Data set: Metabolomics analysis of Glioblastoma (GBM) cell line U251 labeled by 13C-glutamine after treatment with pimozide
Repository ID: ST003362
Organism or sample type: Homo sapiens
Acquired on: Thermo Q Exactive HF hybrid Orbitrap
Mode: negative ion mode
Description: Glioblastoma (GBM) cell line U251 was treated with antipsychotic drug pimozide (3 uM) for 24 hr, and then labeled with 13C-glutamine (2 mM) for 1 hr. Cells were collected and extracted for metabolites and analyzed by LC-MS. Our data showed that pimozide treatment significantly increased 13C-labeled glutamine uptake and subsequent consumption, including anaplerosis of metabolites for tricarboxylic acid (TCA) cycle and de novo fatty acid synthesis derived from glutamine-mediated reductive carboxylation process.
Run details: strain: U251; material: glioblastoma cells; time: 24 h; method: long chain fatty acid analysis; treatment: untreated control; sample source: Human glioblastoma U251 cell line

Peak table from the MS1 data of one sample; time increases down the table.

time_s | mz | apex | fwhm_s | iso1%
394 | 297.048 | 1.6e5 | 4 | 25
394 | 415.234 | 6.6e4 | 27 | -
394 | 225.150 | 1.5e5 | 11 | -
396 | 443.224 | 6.4e4 | 3 | -
396 | 210.159 | 6.6e4 | 4 | -
397 | 533.106 | 6.6e4 | 6 | 39
398 | 431.197 | 5.3e4 | 3 | -
398 | 416.191 | 5.0e4 | 3 | -
399 | 379.234 | 1.1e5 | 3 | 20
400 | 365.219 | 9.2e4 | 3 | -
400 | 287.187 | 6.0e4 | 5 | -
401 | 313.148 | 7.3e4 | 5 | -
403 | 340.196 | 1.7e5 | 3 | 34
403 | 447.164 | 5.3e4 | 6 | -
404 | 461.180 | 5.3e4 | 9 | -
405 | 237.150 | 1.4e5 | 7 | 16
406 | 432.174 | 5.0e4 | 6 | -
406 | 445.187 | 2.6e5 | 7 | 29
406 | 431.171 | 1.9e5 | 6 | -
407 | 229.181 | 5.0e4 | 4 | -
407 | 277.112 | 6.9e4 | 6 | -
407 | 215.166 | 1.3e5 | 4 | 16
407 | 257.176 | 8.9e4 | 5 | -
408 | 325.148 | 4.9e4 | 6 | -
409 | 239.129 | 3.1e5 | 9 | 15
409 | 191.108 | 1.8e5 | 11 | -
410 | 340.196 | 1.3e5 | 3 | 35
410 | 214.994 | 4.9e4 | 154 | -
411 | 461.210 | 9.8e4 | 4 | -
411 | 325.235 | 8.0e4 | 3 | -
411 | 279.007 | 7.9e4 | 257 | -
411 | 321.018 | 7.4e4 | 266 | -
411 | 257.140 | 6.6e4 | 8 | -
411 | 492.077 | 6.5e4 | 6 | -
411 | 326.228 | 1.3e5 | 3 | 24
411 | 307.001 | 9.7e4 | 256 | -
411 | 313.011 | 5.5e4 | 215 | -
411 | 427.067 | 7.2e4 | 4 | 32
411 | 351.145 | 5.2e4 | 29 | -
411 | 371.176 | 1.2e5 | 3 | -
411 | 212.138 | 8.0e4 | 5 | -
411 | 196.026 | 5.1e4 | 8 | -
411 | 351.250 | 1.0e5 | 3 | -
411 | 388.180 | 6.2e4 | 3 | -
411 | 372.184 | 5.8e4 | 3 | -
411 | 515.080 | 6.4e4 | 7 | 47
412 | 240.992 | 7.7e4 | 130 | -
412 | 462.074 | 4.9e4 | 7 | -
412 | 269.130 | 1.3e5 | 4 | -
412 | 446.083 | 5.1e4 | 5 | -
412 | 279.127 | 9.1e4 | 5 | -
412 | 262.994 | 7.1e4 | 201 | -
412 | 329.086 | 6.1e4 | 6 | -
412 | 547.014 | 6.1e4 | 9 | -
412 | 373.012 | 1.4e5 | 224 | -
412 | 387.029 | 1.0e5 | 132 | -
412 | 287.013 | 8.9e4 | 155 | -
412 | 268.986 | 5.7e4 | 148 | -
412 | 461.072 | 1.6e5 | 8 | -
412 | 264.992 | 1.2e5 | 241 | -
412 | 289.011 | 7.7e4 | 318 | -
412 | 274.995 | 6.5e4 | 256 | -
412 | 529.095 | 6.1e4 | 6 | -
412 | 265.011 | 5.3e4 | 160 | -
412 | 269.176 | 6.3e4 | 11 | -
412 | 436.329 | 5.5e4 | 3 | -
413 | 288.992 | 5.3e4 | 197 | -
413 | 422.313 | 6.9e4 | 3 | -
413 | 410.303 | 1.3e5 | 3 | -
413 | 299.014 | 6.7e4 | 215 | -
413 | 481.296 | 1.7e5 | 3 | 25
413 | 467.280 | 1.7e5 | 3 | 27
413 | 375.287 | 6.9e4 | 3 | -
414 | 229.145 | 2.2e5 | 5 | -
414 | 337.171 | 2.9e5 | 3 | 27
414 | 459.219 | 8.5e4 | 3 | 25
414 | 469.289 | 5.9e4 | 3 | 38
414 | 384.287 | 5.6e4 | 2 | -
415 | 229.181 | 9.2e4 | 4 | -
415 | 197.073 | 6.7e4 | 5 | -
416 | 418.282 | 7.3e4 | 3 | -
416 | 199.134 | 1.9e5 | 6 | -
417 | 313.166 | 8.7e4 | 10 | 20
418 | 271.155 | 5.6e4 | 10 | -
418 | 214.051 | 5.7e4 | 5 | -
418 | 454.293 | 1.3e5 | 4 | 29
418 | 427.274 | 6.6e4 | 4 | 30
418 | 437.303 | 1.9e5 | 4 | 27
418 | 451.319 | 1.6e5 | 3 | 30
419 | 509.232 | 6.4e4 | 4 | -
419 | 273.092 | 9.5e4 | 6 | 22
420 | 227.166 | 2.5e5 | 6 | 13
422 | 311.187 | 9.4e4 | 5 | -
422 | 372.276 | 8.5e4 | 3 | 22
422 | 281.176 | 1.0e5 | 6 | -
425 | 201.150 | 1.3e5 | 6 | -
426 | 286.239 | 1.4e5 | 3 | 17
426 | 194.083 | 6.5e4 | 7 | -
426 | 388.271 | 1.5e5 | 3 | 22
427 | 654.421 | 1.6e5 | 2 | 35
428 | 461.181 | 9.7e4 | 4 | -
428 | 428.314 | 8.1e4 | 2 | -
428 | 405.018 | 1.3e5 | 111 | -
428 | 339.008 | 9.7e4 | 250 | -
428 | 272.998 | 7.5e4 | 169 | -
428 | 447.030 | 5.8e4 | 48 | -
429 | 411.239 | 3.2e5 | 4 | -
429 | 437.025 | 1.1e5 | 178 | -
429 | 474.237 | 8.4e4 | 4 | -
429 | 419.035 | 8.1e4 | 61 | -
429 | 256.986 | 7.7e4 | 70 | -
429 | 280.985 | 5.0e4 | 138 | -
429 | 423.007 | 1.2e5 | 145 | -
429 | 245.003 | 6.8e4 | 199 | -
429 | 369.039 | 5.9e4 | 128 | -
429 | 365.026 | 5.1e4 | 149 | -
429 | 412.243 | 8.2e4 | 4 | -
429 | 303.008 | 8.3e4 | 154 | -
429 | 559.277 | 5.6e4 | 4 | -
429 | 367.023 | 5.1e4 | 13 | -
429 | 283.002 | 9.6e4 | 193 | -
429 | 287.033 | 5.1e4 | 153 | -
429 | 242.213 | 3.0e5 | 3 | 16
429 | 475.197 | 1.6e5 | 5 | -
430 | 544.104 | 1.2e5 | 6 | -
430 | 237.150 | 9.4e4 | 5 | -
430 | 255.007 | 5.7e4 | 175 | -
430 | 271.020 | 5.1e4 | 108 | -
430 | 267.008 | 8.3e4 | 191 | -
430 | 558.121 | 1.1e5 | 6 | -
430 | 296.998 | 9.0e4 | 238 | -
430 | 550.797 | 6.5e4 | 3 | -
430 | 343.212 | 6.1e4 | 6 | -
430 | 476.201 | 5.0e4 | 5 | -
430 | 448.164 | 8.0e4 | 5 | -
430 | 295.001 | 5.9e4 | 176 | -
430 | 433.048 | 5.1e4 | 14 | -
430 | 549.794 | 3.0e5 | 3 | 61
430 | 433.013 | 7.1e4 | 139 | -
430 | 329.197 | 5.1e4 | 17 | -
431 | 391.000 | 1.1e5 | 235 | -
431 | 274.096 | 1.0e5 | 5 | -
431 | 325.202 | 8.9e4 | 5 | 15
431 | 485.091 | 8.4e4 | 5 | 44
431 | 269.004 | 6.1e4 | 267 | -
431 | 478.758 | 1.8e5 | 3 | 46
431 | 415.025 | 6.2e4 | 114 | -
431 | 376.188 | 5.9e4 | 3 | -
431 | 383.016 | 7.5e4 | 137 | -
431 | 451.040 | 7.3e4 | 155 | -
431 | 401.004 | 6.7e4 | 161 | -
431 | 235.000 | 6.1e4 | 282 | -
431 | 336.991 | 5.8e4 | 152 | -
431 | 317.024 | 4.9e4 | 107 | -
431 | 324.992 | 5.9e4 | 231 | -
432 | 467.229 | 6.7e4 | 5 | 31
432 | 223.134 | 2.4e5 | 9 | -
433 | 281.143 | 9.3e4 | 5 | -
434 | 431.101 | 9.2e4 | 4 | 28
435 | 353.049 | 2.3e5 | 6 | 23
435 | 328.250 | 5.6e4 | 3 | -
436 | 209.155 | 7.8e4 | 8 | -
436 | 269.122 | 9.3e4 | 9 | -
436 | 323.151 | 1.5e5 | 6 | 20
436 | 389.182 | 6.8e4 | 7 | -
437 | 443.096 | 5.6e4 | 4 | -
437 | 613.396 | 6.9e4 | 3 | 39
438 | 375.166 | 7.5e4 | 7 | -
438 | 271.155 | 6.4e4 | 8 | -
439 | 181.124 | 9.4e4 | 4 | -
439 | 429.081 | 6.9e4 | 5 | -
440 | 279.127 | 8.4e4 | 5 | -
440 | 641.401 | 7.1e4 | 2 | 33
441 | 374.292 | 2.0e5 | 3 | 23
441 | 360.276 | 1.9e5 | 3 | 21
441 | 265.158 | 8.1e4 | 6 | -
442 | 440.206 | 5.4e4 | 3 | -
444 | 459.260 | 6.0e4 | 4 | 32
444 | 298.175 | 9.2e4 | 6 | -
445 | 341.179 | 5.0e4 | 4 | -
445 | 221.155 | 2.4e5 | 4 | -
445 | 356.171 | 7.0e4 | 3 | -
445 | 361.165 | 1.9e5 | 4 | 22
445 | 375.181 | 1.0e5 | 3 | -
445 | 393.101 | 1.0e5 | 3 | 30
445 | 216.169 | 7.1e4 | 3 | -
445 | 587.359 | 6.4e4 | 3 | 40
445 | 329.154 | 6.3e4 | 3 | -
445 | 212.138 | 1.2e5 | 5 | -
446 | 194.083 | 1.2e5 | 5 | -
446 | 220.147 | 6.5e4 | 3 | -
446 | 307.020 | 5.7e4 | 121 | -
446 | 282.208 | 1.3e5 | 3 | 16
446 | 498.284 | 6.1e4 | 2 | -
446 | 284.114 | 1.9e5 | 4 | -
446 | 484.268 | 6.7e4 | 3 | 39
446 | 279.160 | 5.5e4 | 8 | -
447 | 213.150 | 3.1e5 | 10 | -
447 | 668.430 | 6.2e4 | 3 | 42
447 | 215.129 | 1.3e5 | 5 | -
447 | 412.239 | 1.6e5 | 2 | -
447 | 550.107 | 8.5e4 | 4 | -
448 | 428.966 | 7.4e4 | 4 | -
448 | 658.364 | 5.0e4 | 3 | -
448 | 549.104 | 2.6e5 | 4 | -
448 | 274.048 | 5.1e4 | 3 | -
449 | 284.053 | 8.7e4 | 8 | -
449 | 419.322 | 5.2e4 | 3 | -
449 | 356.997 | 1.0e5 | 144 | -
449 | 418.318 | 2.1e5 | 3 | -
449 | 570.388 | 6.9e4 | 2 | -
449 | 404.302 | 2.2e5 | 3 | 25
449 | 354.088 | 1.1e5 | 5 | -
450 | 251.165 | 5.0e4 | 5 | -
450 | 451.002 | 5.5e4 | 167 | -
450 | 312.993 | 5.1e4 | 151 | -
450 | 284.998 | 1.0e5 | 183 | -
450 | 300.992 | 9.2e4 | 160 | -
450 | 361.012 | 7.5e4 | 225 | -
450 | 281.004 | 6.9e4 | 191 | -
450 | 368.998 | 6.7e4 | 191 | -
450 | 335.015 | 6.4e4 | 170 | -
450 | 319.021 | 6.1e4 | 137 | -
450 | 298.995 | 5.8e4 | 158 | -
450 | 343.021 | 5.6e4 | 208 | -
450 | 305.004 | 1.2e5 | 149 | -
450 | 320.998 | 1.0e5 | 142 | -
450 | 644.376 | 8.2e4 | 4 | 43
450 | 499.350 | 8.1e4 | 2 | 32
450 | 387.198 | 5.4e4 | 8 | -
451 | 325.011 | 7.8e4 | 128 | -
451 | 389.004 | 6.7e4 | 155 | -
451 | 243.197 | 5.0e4 | 4 | -
451 | 488.238 | 1.2e5 | 8 | -
451 | 418.255 | 1.2e5 | 6 | -
451 | 418.994 | 5.0e4 | 80 | -
451 | 636.375 | 1.1e5 | 2 | 32
451 | 423.260 | 6.0e4 | 5 | -
451 | 229.010 | 5.6e4 | 212 | -
451 | 344.998 | 5.0e4 | 166 | -
451 | 464.277 | 3.3e5 | 6 | -
451 | 438.244 | 2.9e5 | 7 | -
451 | 329.197 | 1.3e5 | 4 | -
451 | 788.477 | 5.1e4 | 4 | -
451 | 413.223 | 6.1e4 | 7 | -
451 | 785.477 | 2.1e5 | 6 | 57
451 | 556.327 | 1.4e5 | 2 | 30
451 | 465.280 | 9.2e4 | 6 | -
451 | 332.999 | 7.9e4 | 163 | -
451 | 315.008 | 7.1e4 | 173 | -
451 | 490.186 | 5.8e4 | 6 | -
452 | 439.246 | 5.5e4 | 4 | -
452 | 385.166 | 5.2e4 | 4 | -
452 | 412.218 | 2.0e5 | 5 | -
452 | 570.342 | 1.3e5 | 3 | 29
452 | 472.223 | 9.7e4 | 6 | -
452 | 749.501 | 8.3e4 | 4 | 61
452 | 363.009 | 7.3e4 | 8 | -
452 | 327.008 | 5.1e4 | 188 | -
452 | 285.207 | 5.1e4 | 6 | -
452 | 408.989 | 5.3e4 | 86 | -
452 | 494.184 | 1.1e5 | 7 | -
452 | 462.262 | 5.0e4 | 6 | -
452 | 346.995 | 5.8e4 | 178 | -
452 | 241.145 | 1.3e5 | 6 | 22
452 | 209.155 | 5.1e4 | 7 | -
453 | 593.131 | 1.3e5 | 4 | 38
453 | 465.019 | 6.7e4 | 134 | -
453 | 269.176 | 9.0e4 | 7 | -
453 | 348.276 | 9.5e4 | 3 | 26
453 | 570.389 | 8.1e4 | 3 | 38
453 | 197.155 | 1.4e5 | 4 | -
454 | 362.292 | 8.6e4 | 3 | -
454 | 210.078 | 5.6e4 | 5 | -
455 | 368.212 | 6.8e4 | 3 | -
455 | 313.166 | 1.7e5 | 8 | -
455 | 607.110 | 7.1e4 | 4 | -
456 | 381.222 | 2.5e5 | 3 | 24
457 | 283.192 | 1.4e5 | 10 | -
457 | 315.198 | 6.9e4 | 3 | 21
458 | 352.216 | 2.3e5 | 3 | 14
458 | 327.164 | 1.4e5 | 8 | 22
458 | 283.155 | 6.9e4 | 7 | -
458 | 573.292 | 6.3e4 | 7 | 35
459 | 449.150 | 7.4e4 | 3 | 26
459 | 527.357 | 2.8e5 | 2 | 30
459 | 511.365 | 1.5e5 | 3 | 34
459 | 497.349 | 1.1e5 | 3 | 29
460 | 237.117 | 2.7e5 | 4 | 11
463 | 207.103 | 5.5e4 | 4 | -
464 | 267.160 | 5.7e4 | 12 | -
464 | 241.133 | 5.0e4 | 4 | -
464 | 307.117 | 6.6e4 | 4 | -
464 | 541.241 | 5.0e4 | 3 | -
464 | 385.166 | 9.7e4 | 4 | 25
465 | 299.187 | 1.0e5 | 40 | -
465 | 351.145 | 5.1e4 | 41 | -
465 | 225.150 | 1.0e5 | 5 | -
466 | 425.303 | 9.6e4 | 3 | 26
466 | 483.356 | 8.4e4 | 2 | -
466 | 439.318 | 7.6e4 | 3 | 28
466 | 512.243 | 6.8e4 | 2 | -
466 | 480.306 | 7.3e4 | 2 | -
466 | 291.163 | 1.1e5 | 4 | -
467 | 515.122 | 6.9e4 | 3 | -
467 | 547.063 | 5.3e4 | 4 | -
467 | 281.176 | 1.9e5 | 4 | 18
467 | 329.161 | 4.9e4 | 6 | -
467 | 348.276 | 1.9e5 | 3 | 22
468 | 362.292 | 1.8e5 | 3 | 21
468 | 408.240 | 2.7e5 | 4 | 23
468 | 505.208 | 1.2e5 | 3 | 30
468 | 491.192 | 1.1e5 | 3 | 31
468 | 346.178 | 5.2e4 | 3 | -
470 | 297.117 | 1.0e5 | 5 | -
470 | 484.305 | 8.4e4 | 2 | -
470 | 470.289 | 1.2e5 | 2 | 29
470 | 314.989 | 5.7e4 | 135 | -
471 | 243.197 | 1.2e5 | 3 | 16
471 | 285.171 | 6.0e4 | 5 | -
471 | 239.165 | 6.5e4 | 5 | -
471 | 421.143 | 5.2e4 | 12 | -
471 | 446.191 | 1.6e5 | 12 | 23
472 | 265.181 | 5.4e4 | 6 | -
472 | 224.166 | 1.1e5 | 4 | -
472 | 201.150 | 1.7e5 | 4 | 15
472 | 385.166 | 5.1e4 | 4 | -
473 | 446.074 | 1.1e5 | 4 | 19
473 | 440.996 | 7.3e4 | 115 | -
473 | 240.133 | 2.3e5 | 5 | 10
473 | 475.197 | 1.2e5 | 4 | 31
473 | 210.159 | 5.2e4 | 5 | -
473 | 489.213 | 1.4e5 | 3 | -
473 | 469.031 | 9.7e4 | 169 | -
474 | 333.086 | 7.0e4 | 4 | -
474 | 199.852 | 4.9e4 | 65 | -
474 | 323.151 | 4.9e4 | 9 | -
474 | 286.052 | 2.3e5 | 5 | 22
474 | 398.178 | 6.5e4 | 3 | -
474 | 276.023 | 5.4e4 | 4 | -
474 | 308.191 | 5.3e4 | 2 | -
475 | 310.175 | 2.2e5 | 5 | 8
475 | 329.198 | 1.7e5 | 5 | 21
475 | 257.049 | 1.3e5 | 4 | -
475 | 343.213 | 1.2e5 | 8 | -
475 | 319.071 | 6.4e4 | 4 | -
475 | 225.112 | 1.6e5 | 4 | 11
475 | 215.166 | 4.9e4 | 9 | -
475 | 267.197 | 3.0e5 | 3 | 17
476 | 327.164 | 2.4e5 | 4 | -
476 | 455.014 | 1.1e5 | 221 | -
476 | 404.303 | 5.6e4 | 2 | -
476 | 341.199 | 5.1e4 | 6 | -
477 | 281.143 | 6.8e4 | 4 | -
477 | 297.171 | 9.5e4 | 7 | 18
478 | 440.325 | 7.7e4 | 3 | -
479 | 427.123 | 6.8e4 | 5 | -
479 | 459.201 | 5.5e4 | 4 | -
479 | 315.255 | 6.3e4 | 12 | -
479 | 237.150 | 1.9e5 | 7 | 16
480 | 473.217 | 5.3e4 | 4 | -
481 | 267.124 | 8.9e4 | 8 | -
481 | 475.197 | 1.2e5 | 3 | 29
481 | 369.981 | 8.2e4 | 5 | -
481 | 313.166 | 2.2e5 | 6 | 19
481 | 489.212 | 9.2e4 | 3 | -
482 | 431.222 | 9.9e4 | 3 | -
482 | 269.176 | 6.6e4 | 7 | -
482 | 458.241 | 9.0e4 | 3 | -
482 | 335.053 | 3.0e5 | 4 | 17
483 | 277.145 | 6.0e4 | 5 | -
485 | 243.197 | 2.5e5 | 3 | 15
485 | 229.181 | 6.6e4 | 4 | -
485 | 399.006 | 7.7e4 | 5 | -
488 | 235.134 | 1.6e5 | 4 | 15
489 | 475.196 | 5.9e4 | 4 | 31
489 | 510.284 | 5.7e4 | 3 | 33
489 | 489.211 | 5.2e4 | 4 | -
490 | 541.242 | 1.7e5 | 3 | 26
490 | 469.366 | 1.3e5 | 2 | 29
490 | 643.357 | 8.8e4 | 2 | -
490 | 364.214 | 1.5e5 | 4 | 23
490 | 221.155 | 9.5e4 | 4 | -
490 | 629.341 | 7.0e4 | 2 | 33
491 | 544.326 | 8.1e4 | 2 | 31
491 | 558.342 | 7.1e4 | 2 | 25
491 | 587.308 | 2.7e5 | 3 | -
491 | 385.308 | 7.3e4 | 3 | -
492 | 588.311 | 8.6e4 | 3 | -
492 | 211.088 | 1.6e5 | 4 | -
492 | 379.000 | 7.0e4 | 192 | -
493 | 239.166 | 1.0e5 | 5 | 18
493 | 374.987 | 5.2e4 | 74 | -
494 | 241.181 | 3.3e5 | 4 | 14
494 | 376.253 | 1.7e5 | 3 | 22
494 | 738.894 | 1.2e5 | 2 | 86
494 | 445.187 | 2.1e5 | 4 | 26
494 | 471.744 | 6.2e4 | 2 | 49
495 | 431.171 | 2.2e5 | 4 | 32
495 | 342.229 | 6.6e4 | 7 | -
